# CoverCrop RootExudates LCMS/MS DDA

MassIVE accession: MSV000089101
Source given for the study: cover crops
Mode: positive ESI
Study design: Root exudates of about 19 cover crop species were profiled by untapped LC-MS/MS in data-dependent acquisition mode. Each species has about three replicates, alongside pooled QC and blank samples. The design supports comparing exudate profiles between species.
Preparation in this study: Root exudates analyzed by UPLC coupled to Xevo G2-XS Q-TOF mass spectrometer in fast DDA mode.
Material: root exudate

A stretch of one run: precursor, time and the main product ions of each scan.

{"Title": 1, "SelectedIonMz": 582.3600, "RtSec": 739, "mass_to_charge": [117.094, 119.089, 158.106, 185.067, 224.040, 242.850, 248.156, 296.068, 340.179, 369.021, 385.211, 435.189, 459.093, 497.218, 497.289, 500.970, 501.471, 526.355, 527.311, 528.528, 532.327, 547.399, 555.373, 571.556], "int": [81, 39, 31, 89, 47, 38, 40, 35, 32, 39, 40, 33, 32, 47, 100, 33, 33, 43, 29, 58, 36, 49, 33, 36]}

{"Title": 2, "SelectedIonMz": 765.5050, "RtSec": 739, "mass_to_charge": [149.130, 159.107, 227.121, 320.132, 368.305, 369.697, 375.288, 406.058, 406.826, 409.343, 417.089, 465.270, 490.320, 520.234, 533.371, 577.286, 582.623, 593.161, 597.339, 598.353, 610.846, 625.496, 639.368, 648.416, 685.857, 688.971, 742.814, 765.514], "int": [1, 1, 1, 1, 2, 1, 1, 1, 1, 1, 1, 1, 1, 1, 1, 2, 1, 1, 2, 4, 2, 1, 1, 1, 2, 1, 3, 100]}

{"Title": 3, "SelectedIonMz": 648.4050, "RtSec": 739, "mass_to_charge": [108.070, 120.971, 191.128, 241.186, 353.282, 363.282, 431.732, 451.375, 521.375, 533.344, 540.450, 555.377, 561.378, 576.695, 581.386, 590.490, 612.398, 612.426, 612.892, 612.915, 626.357, 626.718, 626.936, 632.383, 632.889, 641.264], "int": [32, 14, 20, 17, 15, 10, 17, 16, 12, 11, 10, 11, 12, 14, 10, 9, 17, 27, 23, 100, 28, 15, 11, 17, 12, 11]}

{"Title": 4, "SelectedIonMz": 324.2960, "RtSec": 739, "mass_to_charge": [81.071, 83.085, 91.058, 93.070, 95.081, 95.091, 97.102, 107.086, 109.103, 111.078, 112.118, 121.101, 125.104, 135.120, 142.122, 144.084, 149.134, 149.139, 170.183, 181.003, 200.241, 237.113, 240.028, 241.081, 282.118, 283.260, 284.297, 311.089], "int": [30, 52, 22, 42, 23, 26, 40, 55, 39, 15, 27, 100, 21, 32, 18, 14, 17, 52, 21, 25, 19, 28, 26, 15, 15, 44, 43, 25]}

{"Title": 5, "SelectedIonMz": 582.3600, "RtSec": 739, "mass_to_charge": [89.062, 117.099, 146.061, 176.135, 191.127, 276.086, 312.796, 330.721, 350.204, 359.933, 394.904, 429.081, 447.028, 450.320, 475.261, 484.418, 499.523, 501.406, 501.506, 509.260, 527.645, 535.372, 552.011, 554.356, 555.354, 561.357, 564.509, 565.220], "int": [35, 89, 36, 32, 100, 31, 31, 39, 73, 34, 36, 53, 31, 29, 30, 36, 35, 32, 30, 44, 29, 31, 29, 74, 36, 33, 44, 38]}

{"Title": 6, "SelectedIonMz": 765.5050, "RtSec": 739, "mass_to_charge": [133.110, 191.138, 212.139, 258.804, 311.305, 350.214, 411.254, 430.142, 462.233, 477.773, 481.266, 525.376, 536.332, 575.700, 597.558, 598.349, 608.290, 625.524, 631.057, 648.360, 684.927, 691.421, 705.492, 706.522, 715.831, 722.479, 747.609, 765.507], "int": [4, 1, 2, 2, 1, 1, 1, 1, 1, 1, 1, 1, 1, 1, 1, 1, 1, 1, 2, 1, 1, 1, 1, 1, 1, 1, 1, 100]}

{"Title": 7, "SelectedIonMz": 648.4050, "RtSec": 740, "mass_to_charge": [117.096, 164.108, 238.183, 265.144, 448.329, 460.247, 525.258, 541.002, 550.461, 562.375, 572.202, 574.121, 583.890, 604.397, 604.924, 605.985, 612.350, 612.414, 612.915, 612.943, 613.301, 613.407, 613.427, 616.364, 626.402, 626.945, 627.405, 645.289], "int": [19, 25, 13, 14, 31, 19, 13, 16, 22, 18, 15, 19, 12, 18, 14, 14, 25, 99, 100, 17, 17, 66, 21, 21, 42, 26, 20, 13]}

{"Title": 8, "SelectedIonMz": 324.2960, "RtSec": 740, "mass_to_charge": [69.075, 77.046, 81.074, 83.084, 85.106, 93.067, 93.073, 94.079, 95.095, 96.092, 97.067, 97.103, 107.079, 107.089, 109.106, 121.097, 121.109, 133.078, 149.106, 149.144, 203.058, 213.209, 241.179, 242.251, 267.209, 282.282, 283.278, 289.289], "int": [64, 52, 64, 48, 69, 30, 55, 33, 87, 34, 30, 78, 45, 100, 48, 77, 43, 34, 58, 40, 46, 34, 35, 84, 34, 72, 52, 39]}

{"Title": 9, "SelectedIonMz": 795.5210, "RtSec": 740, "mass_to_charge": [117.097, 254.141, 371.156, 410.196, 473.168, 490.568, 571.866, 589.360, 640.486, 693.473, 752.486, 776.421, 795.526], "int": [1, 1, 1, 1, 1, 1, 1, 1, 1, 1, 1, 1, 100]}

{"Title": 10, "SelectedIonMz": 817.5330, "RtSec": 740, "mass_to_charge": [175.134, 242.011, 323.253, 325.206, 364.880, 368.143, 378.088, 403.325, 410.909, 419.188, 477.306, 498.995, 499.257, 501.323, 544.266, 551.495, 578.310, 617.378, 627.371, 690.801, 694.873, 734.360, 744.457, 749.546, 759.507, 771.484, 774.526, 817.537], "int": [1, 1, 1, 1, 1, 1, 1, 1, 1, 1, 1, 2, 1, 1, 1, 1, 1, 2, 1, 1, 1, 1, 2, 1, 1, 1, 1, 100]}

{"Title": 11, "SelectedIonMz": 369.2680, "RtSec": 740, "mass_to_charge": [80.023, 88.081, 111.048, 122.107, 140.988, 164.061, 164.145, 169.082, 175.065, 175.122, 184.116, 192.114, 193.086, 221.075, 231.109, 235.109, 235.130, 239.078, 239.094, 262.165, 265.145, 291.196, 310.214, 317.173, 327.074, 328.062, 333.249, 352.218], "int": [42, 32, 42, 33, 40, 44, 49, 49, 33, 46, 39, 39, 47, 49, 46, 33, 40, 33, 53, 42, 54, 33, 35, 40, 35, 53, 54, 100]}

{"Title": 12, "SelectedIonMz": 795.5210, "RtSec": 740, "mass_to_charge": [99.084, 257.208, 451.784, 453.097, 460.401, 474.118, 507.373, 509.369, 517.384, 612.925, 613.431, 635.192, 654.589, 669.497, 711.505, 712.331, 731.525, 746.836, 769.970, 778.940, 795.526], "int": [1, 1, 1, 1, 1, 1, 1, 1, 1, 1, 1, 1, 1, 1, 1, 1, 1, 1, 1, 1, 100]}

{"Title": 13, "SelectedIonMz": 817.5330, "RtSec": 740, "mass_to_charge": [89.058, 115.065, 234.183, 251.156, 264.116, 282.756, 288.167, 290.178, 291.212, 295.157, 355.067, 387.236, 439.316, 441.911, 468.250, 469.251, 471.258, 504.401, 629.519, 631.405, 663.362, 703.361, 708.416, 753.120, 788.241, 788.651, 801.979, 817.535], "int": [1, 1, 1, 1, 1, 2, 2, 1, 1, 2, 1, 2, 1, 1, 1, 1, 1, 1, 1, 1, 1, 1, 2, 1, 1, 1, 1, 100]}

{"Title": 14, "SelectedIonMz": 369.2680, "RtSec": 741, "mass_to_charge": [95.086, 98.920, 99.045, 131.074, 133.100, 151.075, 163.071, 164.087, 167.068, 167.080, 179.169, 180.984, 185.098, 192.113, 193.094, 209.119, 212.094, 219.130, 226.077, 239.091, 283.148, 288.224, 291.151, 311.041, 319.316, 323.183, 341.222, 351.146], "int": [52, 20, 23, 20, 31, 31, 31, 33, 22, 34, 22, 20, 24, 21, 100, 29, 20, 33, 27, 41, 24, 33, 24, 64, 27, 20, 21, 26]}

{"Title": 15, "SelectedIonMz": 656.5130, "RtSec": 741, "mass_to_charge": [89.059, 97.102, 117.093, 125.130, 131.068, 133.086, 133.095, 135.098, 139.154, 177.112, 177.122, 179.125, 181.201, 192.094, 221.144, 225.260, 239.153, 265.180, 313.314, 353.219, 357.331, 357.346, 358.349, 415.266, 545.305, 551.441, 639.504, 656.505], "int": [59, 12, 9, 8, 10, 100, 30, 7, 9, 49, 11, 25, 6, 10, 10, 11, 7, 9, 39, 9, 10, 7, 19, 8, 7, 6, 34, 15]}

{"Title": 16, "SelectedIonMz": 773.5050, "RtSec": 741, "mass_to_charge": [101.098, 117.091, 365.752, 461.179, 507.309, 510.188, 518.437, 525.721, 560.841, 640.998, 644.647, 693.439, 719.585, 773.508], "int": [1, 1, 1, 1, 1, 1, 1, 1, 1, 1, 1, 1, 1, 100]}

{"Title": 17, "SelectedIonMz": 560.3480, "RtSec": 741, "mass_to_charge": [115.071, 164.937, 167.052, 171.069, 176.094, 233.075, 237.118, 251.123, 263.190, 307.149, 350.907, 353.681, 389.826, 403.241, 449.738, 458.208, 490.795, 492.286, 499.436, 524.324, 526.384, 539.855, 542.452, 543.357, 543.449, 544.386], "int": [26, 37, 37, 34, 34, 37, 52, 26, 26, 30, 39, 31, 37, 27, 25, 33, 27, 25, 45, 37, 26, 27, 28, 44, 100, 34]}

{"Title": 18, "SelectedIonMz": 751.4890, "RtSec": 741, "mass_to_charge": [123.116, 223.878, 233.183, 237.175, 244.168, 307.210, 368.278, 439.243, 443.335, 463.404, 472.779, 481.158, 502.086, 511.463, 551.184, 563.117, 583.131, 620.802, 635.497, 640.769, 646.935, 657.382, 663.200, 706.444, 722.434, 724.510, 728.794, 751.494], "int": [1, 1, 1, 1, 1, 1, 1, 1, 1, 1, 1, 1, 1, 1, 1, 1, 1, 1, 1, 1, 1, 1, 1, 1, 1, 1, 1, 100]}

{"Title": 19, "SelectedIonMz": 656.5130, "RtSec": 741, "mass_to_charge": [85.102, 89.058, 89.065, 111.119, 117.086, 117.095, 131.074, 133.086, 169.193, 177.104, 177.118, 201.107, 221.145, 223.155, 265.109, 265.166, 313.309, 357.332, 371.229, 415.259, 415.272, 433.232, 445.397, 595.344, 639.490, 639.517, 640.507, 656.513], "int": [8, 32, 25, 8, 6, 13, 5, 100, 5, 6, 24, 5, 18, 6, 4, 6, 11, 6, 5, 5, 9, 7, 7, 7, 9, 31, 6, 8]}

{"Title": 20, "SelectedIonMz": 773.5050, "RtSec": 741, "mass_to_charge": [115.075, 117.087, 117.094, 289.001, 297.077, 444.711, 465.346, 571.997, 579.766, 589.888, 611.179, 651.079, 671.694, 673.355, 706.524, 730.998, 749.125, 773.513], "int": [1, 1, 1, 1, 1, 1, 1, 1, 2, 1, 1, 1, 1, 1, 1, 1, 1, 100]}

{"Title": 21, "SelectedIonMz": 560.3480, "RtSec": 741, "mass_to_charge": [81.072, 87.049, 128.073, 143.079, 171.059, 187.111, 211.091, 235.108, 240.142, 281.323, 308.928, 320.399, 321.062, 334.211, 381.186, 386.120, 391.210, 402.187, 431.268, 475.323, 492.827, 503.482, 514.369, 520.341, 522.427, 538.017, 538.348, 543.449], "int": [22, 18, 27, 19, 16, 16, 13, 13, 13, 16, 14, 17, 14, 24, 15, 15, 16, 16, 16, 18, 18, 14, 23, 15, 15, 100, 14, 16]}

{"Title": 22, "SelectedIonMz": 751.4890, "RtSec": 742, "mass_to_charge": [59.049, 147.102, 193.189, 309.142, 365.360, 367.299, 433.379, 441.196, 477.111, 529.323, 592.850, 605.462, 666.517, 717.388, 727.654, 729.128, 751.497], "int": [1, 1, 1, 1, 1, 1, 1, 1, 1, 1, 2, 1, 1, 1, 1, 2, 100]}

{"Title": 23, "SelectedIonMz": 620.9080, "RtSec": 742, "mass_to_charge": [59.045, 59.051, 89.062, 103.074, 115.072, 117.089, 117.095, 215.173, 233.175, 362.063, 379.283, 426.983, 448.225, 451.413, 469.861, 496.789, 547.406, 557.381, 560.769, 564.357, 571.526, 584.564, 585.427, 599.873, 601.703, 602.445, 609.225, 620.900], "int": [3, 1, 4, 2, 2, 7, 5, 2, 3, 1, 2, 1, 1, 3, 4, 2, 2, 2, 2, 2, 2, 3, 1, 2, 2, 5, 1, 100]}

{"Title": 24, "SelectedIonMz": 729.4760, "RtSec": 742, "mass_to_charge": [117.091, 175.122, 191.134, 254.901, 268.217, 375.258, 383.214, 399.747, 438.319, 455.283, 530.000, 547.344, 555.879, 561.316, 604.914, 612.918, 629.381, 651.092, 667.429, 679.983, 684.531, 689.382, 697.656, 706.943, 714.755, 718.010, 722.873, 729.482], "int": [1, 1, 1, 1, 1, 1, 1, 1, 1, 1, 1, 1, 1, 1, 1, 1, 1, 1, 1, 1, 1, 1, 1, 1, 1, 1, 1, 100]}

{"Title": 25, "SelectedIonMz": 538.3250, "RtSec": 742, "mass_to_charge": [91.055, 95.050, 95.089, 151.146, 219.179, 280.141, 281.145, 313.306, 321.209, 369.217, 389.248, 393.117, 404.431, 406.996, 410.347, 460.836, 497.320, 498.063, 501.392, 507.268, 508.482, 521.377, 521.443, 521.492, 531.994], "int": [56, 47, 86, 47, 93, 49, 53, 47, 53, 60, 49, 77, 58, 51, 100, 49, 51, 51, 79, 51, 56, 49, 63, 63, 51]}

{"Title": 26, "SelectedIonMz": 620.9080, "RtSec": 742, "mass_to_charge": [59.051, 101.098, 108.090, 117.092, 117.097, 117.958, 119.091, 141.096, 163.000, 175.133, 175.139, 197.140, 244.188, 249.029, 251.183, 295.227, 344.227, 357.246, 379.280, 468.355, 480.944, 513.583, 563.356, 589.016, 597.655, 604.365, 617.076, 620.899], "int": [5, 1, 2, 4, 2, 2, 1, 3, 2, 11, 6, 2, 2, 1, 2, 2, 2, 2, 2, 1, 2, 2, 2, 2, 2, 2, 3, 100]}

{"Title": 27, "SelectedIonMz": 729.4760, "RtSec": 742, "mass_to_charge": [117.096, 153.020, 165.168, 175.098, 238.152, 261.152, 269.276, 291.225, 294.244, 315.902, 433.289, 480.301, 496.309, 537.474, 542.970, 545.870, 547.371, 604.908, 605.418, 615.318, 616.272, 643.550, 646.889, 693.771, 701.358, 706.936, 722.890, 729.486], "int": [1, 1, 1, 1, 1, 1, 1, 1, 1, 1, 1, 1, 1, 1, 1, 1, 1, 1, 1, 1, 1, 1, 1, 1, 1, 1, 1, 100]}

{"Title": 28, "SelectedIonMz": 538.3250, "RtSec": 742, "mass_to_charge": [142.021, 145.022, 155.123, 192.992, 226.971, 244.144, 247.140, 249.189, 256.949, 257.266, 283.262, 293.976, 353.287, 356.292, 360.076, 371.154, 394.263, 403.308, 405.283, 413.315, 414.798, 429.232, 471.226, 471.246, 472.239, 479.324, 481.355, 510.014], "int": [44, 44, 50, 44, 58, 65, 77, 48, 46, 44, 54, 42, 48, 75, 50, 52, 69, 52, 77, 42, 60, 100, 46, 79, 52, 67, 73, 48]}

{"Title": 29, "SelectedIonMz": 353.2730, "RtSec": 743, "mass_to_charge": [109.096, 128.102, 136.055, 147.120, 150.087, 151.076, 151.100, 158.094, 164.085, 164.928, 165.094, 171.161, 181.137, 193.092, 223.100, 230.122, 234.221, 242.119, 251.160, 254.860, 273.234, 293.128, 293.208, 312.304, 312.318, 312.335, 316.268, 327.156], "int": [39, 29, 44, 43, 29, 69, 40, 43, 29, 26, 61, 26, 27, 33, 51, 36, 34, 29, 29, 64, 34, 31, 29, 31, 39, 100, 56, 71]}

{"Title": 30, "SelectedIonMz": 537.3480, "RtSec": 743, "mass_to_charge": [105.068, 154.088, 192.073, 201.127, 203.153, 215.172, 253.089, 253.106, 260.119, 263.238, 269.038, 280.262, 300.982, 307.124, 335.232, 385.286, 403.273, 405.293, 413.725, 424.445, 427.291, 433.460, 471.257, 496.319, 496.383, 497.329, 524.174, 527.637], "int": [22, 43, 24, 22, 26, 38, 26, 30, 25, 30, 22, 22, 37, 100, 24, 28, 22, 21, 24, 54, 22, 25, 25, 29, 29, 22, 24, 24]}

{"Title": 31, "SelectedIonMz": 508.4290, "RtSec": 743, "mass_to_charge": [59.052, 89.053, 89.063, 90.063, 111.114, 133.088, 139.116, 141.053, 141.118, 161.003, 168.156, 180.995, 197.081, 233.161, 251.217, 329.207, 340.268, 347.101, 401.089, 405.187, 405.806, 427.226, 445.190, 462.361, 463.264, 467.306, 473.394, 497.368], "int": [47, 53, 100, 47, 60, 62, 67, 51, 58, 47, 78, 44, 62, 73, 64, 49, 44, 58, 60, 56, 62, 51, 58, 73, 47, 51, 51, 47]}

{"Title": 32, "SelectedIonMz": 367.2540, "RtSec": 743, "mass_to_charge": [81.070, 88.080, 109.102, 119.092, 123.116, 131.091, 133.071, 135.115, 136.053, 145.104, 147.115, 149.137, 161.128, 167.142, 187.109, 193.082, 213.161, 225.112, 242.888, 270.201, 286.219, 293.146, 295.128, 309.165, 310.178, 336.191, 340.224, 352.222], "int": [65, 35, 70, 100, 51, 62, 51, 89, 68, 48, 70, 37, 62, 35, 62, 38, 52, 76, 38, 49, 38, 97, 38, 37, 48, 54, 92, 60]}

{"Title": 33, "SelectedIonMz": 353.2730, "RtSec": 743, "mass_to_charge": [103.074, 110.041, 126.960, 130.119, 137.129, 150.076, 151.085, 155.075, 157.101, 193.118, 207.974, 215.068, 227.147, 237.116, 244.112, 251.093, 252.135, 272.142, 275.157, 289.178, 298.224, 311.350, 312.309, 312.326, 312.338, 313.339, 319.222, 336.274], "int": [24, 14, 19, 13, 11, 26, 11, 14, 13, 12, 14, 14, 12, 16, 15, 21, 16, 12, 12, 12, 37, 13, 13, 100, 46, 15, 13, 38]}

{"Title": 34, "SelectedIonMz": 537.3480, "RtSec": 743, "mass_to_charge": [125.127, 163.111, 187.147, 197.079, 200.104, 226.191, 229.154, 247.031, 253.057, 281.876, 315.192, 328.201, 338.246, 341.297, 350.209, 385.303, 393.249, 409.322, 413.819, 414.216, 429.368, 438.794, 455.822, 470.374, 471.229, 475.323, 497.361, 522.918], "int": [24, 26, 26, 21, 22, 32, 26, 28, 21, 22, 25, 29, 22, 22, 28, 21, 22, 22, 32, 28, 22, 22, 24, 32, 21, 30, 100, 40]}

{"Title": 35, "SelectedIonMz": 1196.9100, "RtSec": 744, "mass_to_charge": [59.050, 117.090, 175.134, 175.144, 233.172, 234.195, 289.205, 291.206, 291.217, 291.291, 349.254, 349.269, 367.260, 465.344, 466.352, 581.449, 582.427, 697.513, 813.608, 872.647, 921.331, 1015.323, 1023.793, 1126.203, 1130.793, 1179.854, 1180.854, 1180.897], "int": [22, 89, 100, 37, 52, 56, 24, 24, 49, 15, 39, 16, 15, 22, 27, 16, 23, 24, 25, 15, 42, 19, 15, 16, 36, 69, 27, 33]}

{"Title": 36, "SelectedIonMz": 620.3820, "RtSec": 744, "mass_to_charge": [59.040, 99.071, 113.064, 117.098, 140.065, 166.130, 173.124, 175.139, 177.161, 180.107, 193.146, 220.069, 233.182, 325.168, 334.068, 355.310, 384.059, 463.372, 469.305, 556.839, 558.508, 564.316, 578.958, 581.404, 584.303, 585.368, 598.593, 602.403], "int": [30, 30, 41, 42, 21, 32, 22, 37, 30, 42, 22, 23, 25, 22, 23, 21, 22, 34, 100, 22, 24, 23, 39, 30, 35, 54, 22, 54]}

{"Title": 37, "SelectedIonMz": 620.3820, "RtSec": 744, "mass_to_charge": [111.091, 117.089, 118.092, 123.117, 179.126, 185.082, 233.178, 255.160, 277.107, 313.956, 356.872, 377.189, 406.129, 428.253, 443.239, 467.745, 492.126, 518.365, 536.367, 538.090, 553.387, 563.387, 579.359, 579.391, 579.406, 584.449, 593.360, 603.434], "int": [29, 100, 21, 20, 38, 21, 46, 26, 21, 21, 71, 39, 29, 36, 21, 21, 21, 21, 26, 22, 26, 34, 32, 44, 44, 24, 32, 26]}

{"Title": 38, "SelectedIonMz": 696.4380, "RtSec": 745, "mass_to_charge": [311.294, 311.305, 312.304], "int": [100, 37, 8]}

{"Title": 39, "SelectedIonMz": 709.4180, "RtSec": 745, "mass_to_charge": [221.116, 252.198, 267.162, 293.202, 307.101, 398.724, 416.285, 430.222, 445.316, 447.895, 493.153, 536.853, 561.346, 581.155, 583.874, 588.273, 629.433, 641.370, 665.271, 668.362, 669.547, 673.441, 679.443, 689.718, 693.437, 700.985, 701.963, 709.427], "int": [1, 1, 1, 1, 2, 3, 1, 1, 1, 2, 1, 1, 1, 1, 1, 1, 1, 1, 1, 3, 1, 2, 3, 1, 1, 1, 1, 100]}

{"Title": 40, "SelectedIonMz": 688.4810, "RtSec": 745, "mass_to_charge": [135.084, 147.103, 171.105, 224.203, 227.132, 245.131, 265.124, 320.230, 397.224, 398.233, 415.228, 415.245, 416.229, 469.361, 483.359, 483.373, 484.359, 484.380, 497.380, 567.380, 604.130, 620.366, 653.437, 653.467, 654.461, 654.485, 668.773, 674.352], "int": [7, 5, 6, 7, 48, 5, 9, 7, 100, 19, 55, 16, 7, 7, 30, 77, 7, 22, 7, 6, 8, 7, 13, 51, 13, 16, 6, 6]}

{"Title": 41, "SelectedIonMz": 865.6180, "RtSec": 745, "mass_to_charge": [117.097, 173.141, 208.131, 266.190, 275.158, 295.196, 304.155, 354.690, 495.258, 604.262, 647.690, 657.701, 737.496, 763.483, 782.579, 799.026, 807.568, 809.470, 819.536, 820.171, 833.498, 837.088, 847.455, 850.451, 853.009, 858.503, 863.237, 865.621], "int": [2, 1, 1, 4, 1, 1, 1, 2, 1, 1, 2, 1, 1, 2, 1, 2, 6, 1, 1, 1, 1, 2, 1, 1, 1, 3, 1, 100]}

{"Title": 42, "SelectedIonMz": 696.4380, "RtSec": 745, "mass_to_charge": [311.294, 312.288, 312.301], "int": [100, 5, 5]}

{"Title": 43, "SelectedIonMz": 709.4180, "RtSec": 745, "mass_to_charge": [159.146, 190.143, 325.710, 327.093, 333.203, 342.237, 395.218, 397.122, 428.311, 439.941, 464.271, 481.753, 499.241, 515.834, 519.066, 575.453, 577.084, 597.077, 608.394, 609.317, 627.961, 635.398, 642.313, 645.300, 645.462, 663.294, 669.270, 696.499], "int": [64, 45, 38, 40, 57, 55, 41, 53, 100, 55, 50, 41, 83, 55, 48, 79, 45, 47, 45, 57, 52, 38, 50, 93, 38, 41, 38, 50]}

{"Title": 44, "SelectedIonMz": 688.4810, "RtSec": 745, "mass_to_charge": [107.083, 152.118, 209.113, 227.128, 287.157, 299.166, 305.172, 319.225, 321.157, 351.094, 397.222, 415.235, 416.256, 427.248, 444.833, 471.828, 483.368, 484.374, 515.289, 516.315, 545.361, 602.310, 648.558, 648.994, 653.466, 653.487, 671.430, 675.548], "int": [10, 12, 12, 100, 14, 14, 22, 10, 10, 32, 73, 81, 27, 13, 13, 14, 47, 18, 12, 10, 10, 11, 17, 12, 40, 16, 15, 17]}

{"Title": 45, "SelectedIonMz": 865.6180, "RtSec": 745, "mass_to_charge": [59.050, 69.074, 111.117, 159.144, 222.149, 313.196, 359.201, 361.085, 397.224, 419.261, 551.419, 561.316, 566.352, 612.423, 645.432, 725.301, 737.411, 743.938, 765.473, 780.538, 786.511, 816.960, 824.935, 838.466, 847.452, 852.297, 858.558, 865.620], "int": [1, 1, 1, 1, 1, 1, 1, 1, 1, 1, 2, 1, 1, 1, 1, 2, 1, 2, 3, 1, 1, 1, 1, 2, 1, 1, 2, 100]}

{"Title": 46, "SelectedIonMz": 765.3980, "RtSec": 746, "mass_to_charge": [129.088, 177.112, 183.126, 207.999, 425.831, 491.805, 495.324, 511.802, 541.404, 548.265, 565.341, 581.507, 598.354, 601.252, 604.336, 618.815, 621.433, 645.482, 657.321, 685.459, 688.929, 691.521, 696.445, 725.462, 748.147, 748.526, 762.495, 765.404], "int": [1, 1, 1, 2, 1, 1, 1, 1, 1, 1, 1, 1, 1, 1, 1, 1, 2, 1, 1, 2, 1, 2, 1, 1, 1, 2, 1, 100]}

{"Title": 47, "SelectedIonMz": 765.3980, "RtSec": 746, "mass_to_charge": [203.148, 227.206, 400.310, 413.982, 446.798, 453.119, 515.921, 551.504, 568.978, 582.121, 582.854, 598.332, 598.352, 637.882, 662.465, 673.462, 686.535, 694.346, 702.308, 705.616, 712.392, 729.482, 736.487, 737.002, 745.011, 748.541, 759.782, 765.403], "int": [1, 1, 1, 1, 1, 1, 2, 1, 1, 1, 1, 2, 3, 1, 1, 1, 1, 1, 1, 1, 1, 1, 2, 1, 1, 1, 1, 100]}

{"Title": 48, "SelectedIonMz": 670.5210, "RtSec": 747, "mass_to_charge": [59.055, 85.071, 89.052, 89.060, 101.099, 131.110, 142.083, 191.122, 205.142, 210.114, 213.218, 271.261, 285.283, 312.342, 313.178, 315.292, 349.141, 428.015, 482.375, 519.072, 529.282, 532.386, 571.163, 602.306, 612.911, 624.423, 630.414, 654.405], "int": [100, 31, 33, 51, 33, 63, 34, 30, 46, 34, 35, 63, 34, 55, 41, 29, 66, 33, 33, 43, 35, 52, 31, 34, 58, 46, 55, 69]}

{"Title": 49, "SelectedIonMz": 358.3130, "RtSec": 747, "mass_to_charge": [81.072, 93.070, 123.120, 135.119, 149.133, 151.112, 175.144, 179.174, 188.024, 188.136, 203.067, 203.177, 211.062, 215.137, 216.188, 225.053, 232.938, 235.130, 254.152, 254.309, 257.161, 258.227, 259.190, 259.222, 271.187, 298.210, 340.292, 341.104], "int": [57, 67, 78, 37, 41, 65, 43, 53, 37, 82, 43, 49, 43, 43, 59, 51, 41, 41, 43, 59, 63, 100, 67, 47, 39, 47, 90, 49]}

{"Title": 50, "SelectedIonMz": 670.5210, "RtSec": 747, "mass_to_charge": [89.054, 89.060, 103.081, 117.098, 169.201, 201.151, 227.231, 233.172, 245.227, 271.266, 286.286, 301.281, 309.190, 312.099, 314.221, 358.151, 377.333, 398.961, 399.360, 431.264, 465.343, 484.406, 518.329, 535.313, 572.881, 620.895, 632.512, 641.922], "int": [32, 60, 80, 100, 39, 36, 32, 34, 33, 47, 54, 53, 49, 57, 32, 49, 51, 41, 34, 61, 33, 32, 41, 88, 57, 32, 51, 36]}

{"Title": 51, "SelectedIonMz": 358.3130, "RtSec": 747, "mass_to_charge": [69.072, 78.988, 116.051, 120.079, 135.119, 149.139, 156.132, 177.169, 184.895, 194.194, 201.096, 203.095, 203.171, 204.083, 233.159, 236.140, 257.233, 258.245, 261.179, 274.215, 276.236, 277.069, 291.908, 299.170, 317.209, 358.313], "int": [5, 6, 4, 5, 4, 4, 5, 4, 4, 5, 5, 4, 4, 5, 4, 4, 4, 9, 4, 4, 4, 4, 4, 4, 4, 100]}
